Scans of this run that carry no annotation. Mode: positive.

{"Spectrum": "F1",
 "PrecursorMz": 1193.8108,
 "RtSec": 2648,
 "mz_array": [309.3705,311.3117,339.4056,353.3552,397.2509,485.3901,487.4705,573.5024,617.4551,618.4952,661.4368,663.6324,705.6188,793.6540,797.7094,837.5635,841.6149,943.8767,944.6882,973.6125,999.2812,1017.9588,1062.1158,1106.0586,1106.7421,1149.8513,1175.0513,1190.8156],
 "intensity_array": [0.80,0.27,0.85,0.62,0.49,0.53,0.39,0.39,0.28,0.28,0.34,0.27,0.53,0.58,0.33,0.28,0.31,1.00,0.41,0.27,0.31,0.48,0.34,0.67,0.39,0.72,0.30,0.29]}

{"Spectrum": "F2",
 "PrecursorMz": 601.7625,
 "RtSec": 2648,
 "mz_array": [251.8393,273.9662,295.7743,342.1587,363.7911,385.9860,406.3875,481.0768,482.1272,549.2112,583.4675,584.5829,591.1727,592.9788,593.6771],
 "intensity_array": [0.05,0.05,0.04,0.05,0.05,0.05,0.09,0.24,0.06,0.05,0.06,0.06,0.05,1.00,0.53]}

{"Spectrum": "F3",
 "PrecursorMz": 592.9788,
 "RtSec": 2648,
 "mz_array": [221.2090,229.7951,243.0867,251.7636,265.2308,273.7570,295.8820,309.2841,313.2132,317.7568,319.8687,341.9474,357.2956,363.7549,385.7179,386.4156,407.7039,472.2866,473.0131,481.0186,549.0161,571.2438,582.3896],
 "intensity_array": [0.28,0.21,0.09,0.17,0.06,0.13,0.04,0.07,0.09,0.09,0.16,0.26,0.10,0.13,0.08,0.06,0.08,0.20,0.07,1.00,0.14,0.18,0.06]}

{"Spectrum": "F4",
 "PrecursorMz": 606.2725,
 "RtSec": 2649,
 "mz_array": [133.1732,177.1815,199.2499,207.8409,221.2105,249.1451,251.8250,265.2114,277.2587,296.0021,355.0190,376.8694,378.3075,399.1198,472.5401,475.0954,481.0731,482.1385,546.5580,562.3206,583.9066,584.6232,586.5982,587.3398,588.3816,589.6028,595.4347,596.3759],
 "intensity_array": [0.11,0.15,0.07,0.09,0.18,0.08,0.16,0.10,0.11,0.12,0.14,0.12,0.10,0.08,0.27,0.11,1.00,0.09,0.09,0.09,0.08,0.09,0.08,0.14,0.14,0.12,0.21,0.07]}

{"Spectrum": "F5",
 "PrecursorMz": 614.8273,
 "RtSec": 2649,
 "mz_array": [221.2550,273.8649,295.9106,354.9860,376.8098,383.4285,398.9407,472.5594,481.0844,482.0119,561.9400,562.6876,584.2800,597.2842,605.9339,606.6851],
 "intensity_array": [0.04,0.07,0.06,0.05,0.05,0.05,0.06,0.05,0.46,0.08,0.04,0.05,0.06,0.04,1.00,0.50]}

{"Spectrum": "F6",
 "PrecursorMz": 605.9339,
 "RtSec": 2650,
 "mz_array": [133.1678,199.2491,221.2117,243.1915,251.7582,265.2081,295.6943,309.3416,353.3217,354.8257,376.7488,383.3687,398.7613,472.5746,481.0227,481.9176,562.1194,584.2297],
 "intensity_array": [0.08,0.05,0.12,0.07,0.18,0.07,0.07,0.04,0.05,0.11,0.09,0.07,0.07,0.32,1.00,0.05,0.12,0.14]}

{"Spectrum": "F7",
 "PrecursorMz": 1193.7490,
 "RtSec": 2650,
 "mz_array": [265.0159,309.1920,339.2358,353.2953,355.3028,381.3039,383.1038,397.1320,459.5206,485.5660,529.3199,603.0870,648.5688,661.4704,705.4958,735.4788,749.5816,753.5987,793.5092,841.8924,856.4395,943.7444,944.6216,973.7750,1087.2751,1149.7744,1150.6993,1174.0873],
 "intensity_array": [0.41,0.45,0.39,0.56,0.42,0.31,0.36,0.28,0.21,0.39,0.22,0.22,0.29,0.49,0.21,0.30,0.28,0.30,0.38,0.25,0.22,1.00,0.27,0.26,0.30,0.39,0.33,0.24]}

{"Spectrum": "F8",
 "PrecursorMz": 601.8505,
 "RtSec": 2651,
 "mz_array": [406.3622,481.1267,549.1408,593.1431,594.1448],
 "intensity_array": [0.04,0.15,0.04,1.00,0.11]}

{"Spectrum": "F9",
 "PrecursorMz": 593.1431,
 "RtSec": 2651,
 "mz_array": [177.1228,199.2475,221.2097,243.3030,265.3278,273.7882,295.8380,309.3120,313.3089,317.7448,319.9691,339.1284,341.7318,342.3576,353.3201,357.1374,363.9221,385.6956,407.8391,459.0008,472.2940,472.9711,480.8352,481.5609,549.1528,571.0304,577.5075,584.7343],
 "intensity_array": [0.15,0.08,0.21,0.09,0.14,0.24,0.16,0.09,0.14,0.05,0.18,0.05,0.33,0.08,0.08,0.20,0.26,0.12,0.10,0.07,0.33,0.13,1.00,0.41,0.24,0.25,0.05,0.05]}

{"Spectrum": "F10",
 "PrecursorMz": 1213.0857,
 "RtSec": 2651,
 "mz_array": [383.4136,485.4045,529.4720,617.4240,1193.2183,1193.8369,1194.8303,1195.7903,1196.7881],
 "intensity_array": [0.04,0.04,0.04,0.04,0.09,1.00,0.64,0.26,0.08]}

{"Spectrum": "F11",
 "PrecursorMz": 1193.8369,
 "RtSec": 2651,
 "mz_array": [309.3438,339.3726,353.1559,383.3219,384.1984,397.3705,425.4948,441.4525,485.3082,529.2357,573.4832,617.4554,645.4128,661.4106,705.6246,735.6215,749.8839,794.7708,821.6838,837.6890,930.0723,943.6253,944.6409,998.0089,1017.8140,1062.0999,1105.8892,1149.7607],
 "intensity_array": [0.70,0.72,0.64,0.47,0.22,0.72,0.29,0.37,0.55,0.38,0.52,0.60,0.27,0.30,0.31,0.47,0.31,0.22,0.23,0.35,0.25,1.00,0.25,0.22,0.47,0.47,0.68,0.53]}

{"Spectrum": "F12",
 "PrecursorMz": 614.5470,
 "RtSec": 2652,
 "mz_array": [177.1811,273.8039,376.9735,383.3198,398.8239,472.2271,480.8554,481.5661,562.2095,606.1521,607.0746],
 "intensity_array": [0.04,0.06,0.08,0.04,0.05,0.04,0.34,0.18,0.08,1.00,0.08]}

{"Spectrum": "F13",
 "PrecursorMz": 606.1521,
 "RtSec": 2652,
 "mz_array": [133.1588,177.2128,199.2566,221.2524,229.8184,243.2373,265.3226,273.8196,295.6980,309.3734,333.0944,354.7666,376.9355,383.3357,398.8482,421.0286,472.3083,472.9924,480.8776,481.5462,562.1905,584.0329,591.4515],
 "intensity_array": [0.06,0.08,0.05,0.14,0.16,0.06,0.13,0.13,0.07,0.07,0.05,0.10,0.13,0.09,0.09,0.05,0.27,0.07,1.00,0.32,0.25,0.09,0.04]}

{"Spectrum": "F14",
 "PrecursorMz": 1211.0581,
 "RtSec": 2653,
 "mz_array": [265.1513,309.3349,339.1904,353.2709,397.2018,441.3222,485.3999,661.3868,943.6978,1191.7487,1193.2024,1193.8116,1194.7925],
 "intensity_array": [0.04,0.05,0.05,0.07,0.05,0.05,0.06,0.05,0.04,0.05,0.19,1.00,0.61]}

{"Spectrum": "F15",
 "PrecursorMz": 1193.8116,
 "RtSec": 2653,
 "mz_array": [339.3956,383.2671,397.4205,515.3090,529.4164,617.4785,645.7587,691.5640,705.5061,735.7468,749.5218,777.3333,779.6917,797.7153,837.6697,855.5880,885.6578,913.2587,943.5110,944.5734,955.9849,1043.3770,1105.8762,1131.5717,1149.8772,1150.9307,1190.9475,1192.1898],
 "intensity_array": [0.36,0.67,0.80,0.40,0.83,0.59,0.49,0.33,0.65,0.37,0.63,0.37,0.50,0.34,0.40,0.38,0.64,0.38,1.00,0.60,0.62,0.52,0.90,0.35,0.83,0.66,0.32,0.56]}

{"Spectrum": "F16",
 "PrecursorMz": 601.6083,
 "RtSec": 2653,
 "mz_array": [295.8452,341.7313,363.9744,385.9950,407.6936,481.0928,549.1837,584.5263,592.9803,593.6841],
 "intensity_array": [0.04,0.04,0.07,0.06,0.05,0.25,0.06,0.06,1.00,0.42]}

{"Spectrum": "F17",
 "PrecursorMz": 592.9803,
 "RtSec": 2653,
 "mz_array": [133.1321,177.1938,207.8272,221.1824,243.1573,251.8032,265.0551,295.7398,309.3053,313.3814,317.7807,319.6640,341.9708,353.1398,357.2868,363.7806,385.9508,407.8749,458.9318,472.5686,480.9046,481.6955,548.8677,549.9239,571.2653],
 "intensity_array": [0.13,0.14,0.05,0.24,0.08,0.20,0.11,0.12,0.10,0.12,0.04,0.24,0.31,0.06,0.10,0.21,0.08,0.05,0.05,0.22,1.00,0.18,0.14,0.05,0.15]}

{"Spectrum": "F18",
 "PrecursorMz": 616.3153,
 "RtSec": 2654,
 "mz_array": [481.0932,606.1196,607.2024],
 "intensity_array": [0.11,1.00,0.20]}

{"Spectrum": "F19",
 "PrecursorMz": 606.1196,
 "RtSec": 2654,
 "mz_array": [133.0341,177.1495,199.2387,207.7572,221.1678,229.8342,243.2754,265.2634,273.8331,309.1804,332.8951,339.3843,354.9511,376.7856,383.4657,399.0130,420.8049,436.8809,480.9991,482.0000,561.8990,562.6385,584.2614,591.4326],
 "intensity_array": [0.09,0.10,0.06,0.07,0.15,0.21,0.11,0.07,0.12,0.06,0.05,0.09,0.12,0.09,0.10,0.08,0.06,0.05,1.00,0.09,0.09,0.06,0.14,0.05]}

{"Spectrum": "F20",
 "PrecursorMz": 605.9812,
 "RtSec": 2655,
 "mz_array": [177.1113,221.2270,229.8279,243.2648,265.2557,273.7849,309.3705,339.3403,354.6944,376.8526,383.1267,472.3915,480.9884,481.9174,562.0175,584.1396,591.1357],
 "intensity_array": [0.07,0.11,0.12,0.04,0.04,0.13,0.05,0.05,0.09,0.17,0.06,0.22,1.00,0.05,0.07,0.10,0.05]}

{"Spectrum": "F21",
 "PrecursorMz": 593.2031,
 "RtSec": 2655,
 "mz_array": [133.1316,199.2558,221.2110,243.2155,252.2389,273.7384,295.6990,313.2984,319.9516,341.9531,353.2824,357.3863,363.8015,385.8009,429.9329,472.2823,481.0969,549.1533,571.1378,577.3375],
 "intensity_array": [0.09,0.05,0.13,0.05,0.04,0.15,0.11,0.11,0.16,0.24,0.05,0.10,0.19,0.15,0.04,0.20,1.00,0.13,0.17,0.04]}

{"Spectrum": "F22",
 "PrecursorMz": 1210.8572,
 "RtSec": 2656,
 "mz_array": [309.3257,353.2390,485.2819,529.3760,617.4056,1191.8698,1193.1539,1193.7887,1194.7097,1208.9509],
 "intensity_array": [0.06,0.06,0.05,0.04,0.04,0.07,0.11,1.00,0.62,0.05]}

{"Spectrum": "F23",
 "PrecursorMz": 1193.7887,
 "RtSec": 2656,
 "mz_array": [265.2237,295.3405,309.2853,327.1841,353.2774,355.3842,383.2587,397.3764,441.2863,443.3703,485.3461,529.4418,647.5126,661.5397,691.6069,705.5477,707.6317,839.4920,855.3778,867.7767,929.8415,943.7839,973.6071,1061.7402,1105.8534,1149.8501,1150.6918,1191.2031],
 "intensity_array": [0.41,0.29,0.93,0.24,0.92,0.33,0.72,0.26,0.24,0.25,0.31,0.76,0.51,0.39,0.34,0.35,0.24,0.29,0.31,0.26,0.41,1.00,0.79,0.62,0.94,0.46,0.48,0.36]}

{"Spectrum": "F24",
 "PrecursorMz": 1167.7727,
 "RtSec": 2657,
 "mz_array": [265.3262,309.3736,351.2001,353.2750,357.4032,358.3099,441.3097,443.5369,485.3902,507.6516,573.4971,617.3484,665.4652,667.5589,705.4950,749.5309,903.6010,943.5922,944.6934,991.7253,1036.0825,1036.8795,1061.6838,1079.8077,1123.8597,1124.8364,1165.0200,1166.0948],
 "intensity_array": [0.33,0.96,0.27,0.59,0.99,0.29,0.23,0.28,0.77,0.27,1.00,0.43,0.51,0.23,0.61,0.49,0.42,0.97,0.38,0.25,0.59,0.28,0.28,0.80,0.64,0.27,0.33,0.76]}

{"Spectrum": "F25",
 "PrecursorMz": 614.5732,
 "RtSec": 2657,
 "mz_array": [177.1818,221.1190,251.8446,273.8527,339.4014,354.8129,377.0396,398.9942,421.4803,481.0940,482.0471,561.9100,562.7326,584.2059,597.6091,604.7773,605.9533,606.6632],
 "intensity_array": [0.06,0.05,0.07,0.10,0.07,0.04,0.08,0.08,0.04,0.52,0.06,0.07,0.05,0.07,0.07,0.05,1.00,0.42]}

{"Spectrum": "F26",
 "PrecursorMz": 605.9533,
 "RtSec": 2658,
 "mz_array": [177.2279,199.1691,221.2620,243.1446,265.2327,273.7771,295.7543,309.2605,339.1631,354.7477,376.9981,383.1580,472.2997,481.0424,561.9415,584.0026],
 "intensity_array": [0.08,0.04,0.17,0.04,0.09,0.09,0.07,0.05,0.08,0.11,0.13,0.09,0.22,1.00,0.09,0.06]}

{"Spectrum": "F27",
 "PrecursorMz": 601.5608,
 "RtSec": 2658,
 "mz_array": [273.8117,363.9664,480.8622,481.5865,549.1696,593.1249,594.1373],
 "intensity_array": [0.04,0.06,0.15,0.13,0.05,1.00,0.08]}

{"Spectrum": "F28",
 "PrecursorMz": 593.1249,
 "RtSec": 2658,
 "mz_array": [133.1472,177.1633,207.8716,221.1647,229.7912,243.2634,251.8231,265.2613,273.8133,295.8348,309.1794,319.8062,341.8410,353.2957,357.3776,363.8214,385.8761,407.7843,419.4397,472.4971,481.0067,548.9786,549.6263,571.0602,577.3554],
 "intensity_array": [0.11,0.11,0.10,0.19,0.15,0.10,0.11,0.08,0.19,0.07,0.10,0.17,0.16,0.07,0.12,0.21,0.11,0.07,0.06,0.26,1.00,0.12,0.05,0.19,0.04]}

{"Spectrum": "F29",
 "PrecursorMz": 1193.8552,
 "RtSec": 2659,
 "mz_array": [309.3694,337.3368,339.2755,353.3542,383.3710,399.4625,441.3921,485.3677,529.3337,617.4695,661.5988,705.5878,733.4153,749.4681,777.6226,837.8266,866.3866,885.4992,911.9011,929.9033,973.2265,1017.9977,1045.1343,1149.7842,1150.8582,1176.1051,1190.9866,1192.0940],
 "intensity_array": [0.47,0.56,0.26,0.49,0.46,0.23,0.65,0.24,0.33,1.00,0.51,0.59,0.29,0.51,0.26,0.40,0.31,0.57,0.21,0.33,0.22,0.22,0.23,0.81,0.24,0.25,0.21,0.31]}

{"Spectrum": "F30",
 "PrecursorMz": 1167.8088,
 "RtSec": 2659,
 "mz_array": [309.3178,353.2630,355.3182,357.3508,397.3743,441.2487,529.4006,573.4332,617.4227,619.4683,639.5161,661.4495,705.4644,709.4520,727.2557,749.6596,793.5171,903.5227,943.6841,944.7158,973.4690,1035.9237,1062.8246,1079.7708,1123.8616,1124.8096,1147.9064,1164.9928],
 "intensity_array": [0.65,0.74,0.36,0.60,0.57,0.39,0.90,0.46,0.36,0.32,0.42,0.31,0.47,0.25,0.39,0.25,0.26,0.28,0.66,0.26,0.52,0.27,0.30,1.00,0.93,0.45,0.25,0.24]}

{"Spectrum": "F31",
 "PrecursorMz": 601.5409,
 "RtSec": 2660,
 "mz_array": [273.9035,341.9359,363.8736,386.0015,407.9024,481.0836,571.1995,593.0086,593.6731],
 "intensity_array": [0.05,0.05,0.04,0.06,0.06,0.30,0.04,1.00,0.55]}

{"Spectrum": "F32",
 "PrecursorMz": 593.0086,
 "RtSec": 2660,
 "mz_array": [133.1266,199.1114,221.1945,229.8199,243.3090,265.2655,295.8505,309.2057,313.2900,319.8519,341.8057,357.2402,363.7513,385.9618,407.6806,472.4332,481.0169,482.0872,548.9691,549.5858,571.2058],
 "intensity_array": [0.11,0.06,0.19,0.17,0.05,0.07,0.09,0.06,0.11,0.17,0.19,0.13,0.17,0.18,0.05,0.27,1.00,0.05,0.15,0.08,0.26]}

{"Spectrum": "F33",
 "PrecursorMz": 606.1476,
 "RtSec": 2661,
 "mz_array": [133.1168,177.1039,221.1148,243.2151,251.7696,265.0921,295.7452,354.8876,376.7441,383.2711,398.8864,428.4554,437.0291,472.4848,481.0017,482.0859,561.7678,584.0526],
 "intensity_array": [0.06,0.13,0.16,0.06,0.16,0.05,0.09,0.09,0.10,0.08,0.07,0.06,0.05,0.21,1.00,0.05,0.08,0.07]}

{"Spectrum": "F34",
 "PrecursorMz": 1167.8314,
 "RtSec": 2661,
 "mz_array": [265.2369,309.3448,313.3691,357.3936,397.3945,441.3814,485.3986,529.3815,573.4039,575.6999,577.3934,617.3602,665.4056,705.4615,710.5528,815.4616,837.6217,841.6750,859.6910,943.6734,973.3586,992.1076,1079.8811,1080.7787,1123.8512,1124.8308,1149.7638,1165.0718],
 "intensity_array": [0.29,0.30,0.55,0.54,0.48,0.53,0.66,0.33,0.31,0.32,0.20,0.56,0.22,0.43,0.26,0.42,0.31,0.40,0.20,1.00,0.21,0.31,0.33,0.44,0.43,0.70,0.73,0.31]}

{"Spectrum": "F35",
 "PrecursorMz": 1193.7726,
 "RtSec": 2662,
 "mz_array": [309.2429,339.3690,353.3030,383.2178,440.9550,485.3693,516.6058,529.3334,559.5368,573.4245,617.6005,618.3799,661.4697,691.6426,735.3837,779.4893,793.6830,837.8128,839.2372,925.4231,943.0372,943.6977,944.5125,1017.8494,1018.8472,1043.1973,1087.7258,1149.8860],
 "intensity_array": [0.38,0.50,0.40,0.30,0.27,0.71,0.24,0.26,0.32,0.31,0.53,0.25,0.28,0.30,0.34,0.26,0.39,0.48,0.27,0.36,0.38,1.00,0.31,0.26,0.27,0.27,0.34,0.91]}

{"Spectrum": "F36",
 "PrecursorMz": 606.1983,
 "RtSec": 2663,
 "mz_array": [177.1652,199.1805,221.2599,251.7211,265.3169,332.8287,339.3953,354.9990,376.9931,383.2814,472.1929,481.0421,482.0181,562.2021,583.9547,584.7823],
 "intensity_array": [0.12,0.06,0.17,0.13,0.05,0.04,0.07,0.11,0.08,0.07,0.14,1.00,0.04,0.12,0.11,0.05]}

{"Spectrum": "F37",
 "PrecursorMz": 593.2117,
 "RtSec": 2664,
 "mz_array": [133.1401,177.1031,221.2407,243.2277,265.3188,273.8356,309.3433,313.2672,317.8294,319.9302,341.7823,353.3076,357.2625,363.8118,385.7826,397.3586,407.8122,459.1025,472.3675,481.0084,539.7386,549.0081,549.6345,570.9474,571.5884],
 "intensity_array": [0.14,0.14,0.20,0.06,0.08,0.21,0.08,0.13,0.05,0.18,0.28,0.08,0.14,0.23,0.13,0.06,0.06,0.08,0.22,1.00,0.06,0.11,0.05,0.05,0.06]}

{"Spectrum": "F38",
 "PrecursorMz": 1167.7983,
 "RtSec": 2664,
 "mz_array": [265.1871,353.3588,355.3954,357.3807,358.3826,380.9542,397.3748,398.4438,441.4191,445.4409,485.4510,529.2289,531.3636,573.3563,617.5234,621.0049,661.3517,665.5461,705.4851,709.3038,749.6032,816.9351,837.5933,943.6967,1040.0483,1079.7500,1123.8370,1165.0968],
 "intensity_array": [0.61,0.70,0.30,1.00,0.23,0.20,0.55,0.19,0.62,0.20,0.39,0.30,0.34,0.23,0.32,0.20,0.36,0.67,0.23,0.19,0.49,0.34,0.44,0.72,0.20,0.25,0.95,0.33]}

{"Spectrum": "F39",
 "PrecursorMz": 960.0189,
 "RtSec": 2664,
 "mz_array": [235.1138,939.7188,940.7073,941.7497,957.8239],
 "intensity_array": [0.09,1.00,0.70,0.26,0.06]}

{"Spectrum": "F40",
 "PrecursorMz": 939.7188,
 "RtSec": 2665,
 "mz_array": [211.2268,217.0815,235.0847,236.0200,290.9977,336.9271,339.3370,357.3564,408.4951,427.4531,435.4524,505.4888,515.3920,571.4335,572.3669,585.4865,586.2851,589.3308,590.4128,641.5576,642.5886,643.5737,659.5019,660.4248,921.9252,922.9493,923.7265,924.9297],
 "intensity_array": [0.04,0.27,0.58,0.08,0.09,0.10,0.19,0.12,0.09,0.05,0.42,0.27,0.16,1.00,0.23,0.26,0.06,0.29,0.09,0.72,0.23,0.07,0.25,0.05,0.18,0.13,0.13,0.08]}

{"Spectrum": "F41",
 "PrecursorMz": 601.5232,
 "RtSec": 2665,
 "mz_array": [295.7495,342.0263,363.7737,385.9455,480.9344,481.6527,549.0394,571.1920,592.9982,593.7165],
 "intensity_array": [0.04,0.06,0.05,0.07,0.18,0.11,0.04,0.06,1.00,0.46]}

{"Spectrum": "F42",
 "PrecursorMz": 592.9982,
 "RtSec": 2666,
 "mz_array": [133.0987,177.1436,199.2486,221.1958,243.2565,265.3093,295.6862,309.3148,313.3793,317.9041,319.9296,341.8694,353.2627,357.2023,363.8582,385.6994,397.4849,407.8411,472.3210,473.1447,480.9173,481.5244,548.9767,549.6346,564.5666,570.9599,571.5909],
 "intensity_array": [0.11,0.12,0.08,0.17,0.10,0.07,0.12,0.08,0.10,0.05,0.24,0.30,0.13,0.15,0.28,0.08,0.05,0.05,0.29,0.05,1.00,0.41,0.14,0.08,0.07,0.26,0.05]}

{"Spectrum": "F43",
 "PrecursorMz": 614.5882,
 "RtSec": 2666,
 "mz_array": [133.0932,221.1686,229.7562,251.8110,273.9058,317.7849,355.0119,376.6946,383.3917,399.0653,472.5514,481.0681,481.9974,561.8969,562.6486,584.1616,594.6086,595.5760,596.6222,597.5412,603.6981,605.1569,606.0117,606.6691],
 "intensity_array": [0.04,0.06,0.06,0.11,0.11,0.07,0.09,0.07,0.05,0.07,0.06,0.54,0.08,0.06,0.05,0.08,0.11,0.08,0.05,0.07,0.11,0.15,1.00,0.49]}

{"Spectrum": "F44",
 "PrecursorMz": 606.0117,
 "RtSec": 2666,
 "mz_array": [177.1427,221.2813,229.8181,251.8049,265.2833,273.8701,309.2652,339.0970,354.6617,376.9612,383.1336,421.0963,458.8890,472.2597,473.0882,481.0125,482.0569,562.2260,584.0446,591.5342],
 "intensity_array": [0.11,0.15,0.09,0.15,0.11,0.13,0.05,0.09,0.10,0.16,0.08,0.04,0.05,0.15,0.04,1.00,0.05,0.11,0.20,0.04]}

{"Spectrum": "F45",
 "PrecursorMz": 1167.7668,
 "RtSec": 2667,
 "mz_array": [265.0652,309.1388,353.2822,357.3287,397.3556,399.1396,485.3791,529.4914,533.2240,573.4875,617.3285,661.4062,665.8038,705.5980,749.3768,793.5409,797.6883,837.2612,841.4827,859.6344,943.6768,992.3002,1035.6880,1079.9449,1080.8864,1123.4386,1124.3959,1165.1646],
 "intensity_array": [0.18,1.00,0.34,0.55,0.61,0.18,0.28,0.27,0.23,0.33,0.20,0.18,0.23,0.34,0.48,0.31,0.21,0.23,0.32,0.56,0.23,0.24,0.23,0.76,0.42,0.18,0.31,0.29]}

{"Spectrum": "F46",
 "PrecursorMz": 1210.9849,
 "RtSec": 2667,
 "mz_array": [309.2713,339.2795,353.1883,397.2923,529.2649,943.5845,1191.2283,1191.8971,1193.7354,1194.8074,1208.0044,1209.0162],
 "intensity_array": [0.05,0.05,0.04,0.05,0.05,0.05,0.05,0.09,1.00,0.48,0.18,0.22]}

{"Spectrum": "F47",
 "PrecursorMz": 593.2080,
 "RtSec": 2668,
 "mz_array": [133.0929,177.1628,207.8094,221.2154,251.7538,265.0886,309.2868,313.1055,319.7325,341.7587,342.4021,353.3593,357.2351,363.9148,385.7543,407.9759,472.4008,481.0285,548.8447,549.5410,571.0175,577.3532],
 "intensity_array": [0.07,0.14,0.09,0.17,0.16,0.08,0.07,0.09,0.10,0.11,0.08,0.05,0.13,0.15,0.09,0.05,0.18,1.00,0.08,0.05,0.10,0.05]}

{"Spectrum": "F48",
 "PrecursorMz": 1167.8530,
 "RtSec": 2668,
 "mz_array": [265.1544,313.3662,353.3787,357.2525,397.4127,441.3802,485.4387,529.4217,530.6823,573.4469,577.4179,661.4651,662.3646,705.4438,709.3773,733.4578,749.7982,753.4455,771.5770,794.0249,837.4050,929.6821,943.7026,991.6123,992.4512,1079.7196,1080.7369,1124.6953],
 "intensity_array": [0.34,0.68,0.54,0.75,0.55,0.62,0.49,0.38,0.24,0.44,0.45,0.32,0.26,0.30,0.62,0.22,0.36,0.24,0.31,0.32,0.37,0.32,1.00,0.25,0.22,0.77,0.23,0.21]}

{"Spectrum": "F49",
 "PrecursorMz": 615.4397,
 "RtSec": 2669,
 "mz_array": [251.8185,273.9174,295.6959,481.1290,482.1277,562.1518,584.2154,595.5174,597.5918,605.0455,605.9111,606.6751,607.7045,613.5738],
 "intensity_array": [0.05,0.04,0.04,0.33,0.05,0.05,0.05,0.06,0.05,0.13,1.00,0.69,0.06,0.08]}

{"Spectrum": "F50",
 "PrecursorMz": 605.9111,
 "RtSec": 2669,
 "mz_array": [133.0853,177.1805,199.1947,221.1098,251.9037,265.1131,273.7338,309.3151,353.1574,355.0549,376.7854,383.3270,459.0005,472.3421,473.0370,481.0114,481.8629,562.1539,583.9687,584.7960],
 "intensity_array": [0.08,0.09,0.06,0.12,0.15,0.07,0.12,0.05,0.04,0.08,0.10,0.07,0.05,0.20,0.07,1.00,0.04,0.12,0.09,0.04]}

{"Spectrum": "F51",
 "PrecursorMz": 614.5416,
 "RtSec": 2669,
 "mz_array": [229.7906,273.7080,295.7815,377.1668,472.5403,481.1241,482.0491,562.2325,594.5017,595.6659,597.7383,603.5377,604.2733,605.1478,606.1711,607.1757],
 "intensity_array": [0.04,0.06,0.06,0.08,0.06,0.42,0.05,0.08,0.07,0.06,0.05,0.07,0.05,0.09,1.00,0.11]}

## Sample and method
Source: Halalkaliarchaeum desulfuricum
Acquired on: LTQ XL
Sample: material: archaeal biomass lipid extract; setting: hypersaline lake isolate
Study: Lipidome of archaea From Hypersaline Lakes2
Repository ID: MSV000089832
